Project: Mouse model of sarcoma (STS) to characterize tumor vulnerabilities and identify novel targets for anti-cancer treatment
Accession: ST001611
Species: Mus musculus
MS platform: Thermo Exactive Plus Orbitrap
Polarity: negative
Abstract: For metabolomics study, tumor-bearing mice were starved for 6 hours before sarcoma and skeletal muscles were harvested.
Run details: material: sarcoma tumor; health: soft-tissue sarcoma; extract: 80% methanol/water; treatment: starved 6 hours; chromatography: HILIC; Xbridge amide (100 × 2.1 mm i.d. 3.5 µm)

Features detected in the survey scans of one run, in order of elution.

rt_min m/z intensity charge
8.94 670.839 1.5e5 -
8.94 492.873 1.2e5 -
8.94 924.703 1.1e5 -
8.94 486.889 1.1e5 -
8.94 390.900 9.0e4 -
8.94 648.801 7.3e4 -
8.94 645.806 5.4e4 -
8.94 494.871 4.4e4 -
8.96 624.813 1.9e5 -
8.96 805.759 1.9e5 -
8.96 454.900 1.9e5 -
8.96 564.852 1.6e5 -
8.96 940.740 1.5e5 -
8.96 396.980 1.4e5 -
8.96 584.867 1.4e5 -
8.96 853.749 1.3e5 2
8.96 737.303 1.2e5 1
8.96 764.787 1.2e5 2
8.96 768.819 1.1e5 -
8.96 715.797 1.1e5 -
8.96 772.775 1.1e5 -
8.96 866.796 1.0e5 -
8.96 716.796 8.6e4 -
8.96 674.798 8.0e4 -
8.96 493.859 8.0e4 -
8.96 868.755 7.6e4 -
8.96 564.791 7.4e4 -
8.96 576.818 7.4e4 -
8.96 807.754 7.2e4 -
8.96 586.865 6.9e4 -
8.96 706.783 6.7e4 -
8.96 662.768 5.2e4 -
8.96 592.934 4.5e4 -
8.96 536.862 2.4e4 -
8.98 742.781 3.8e5 -
8.98 630.905 3.7e5 1
8.98 735.803 3.1e5 2
8.98 526.833 3.0e5 -
8.98 552.876 2.9e5 1
8.98 983.750 2.7e5 -
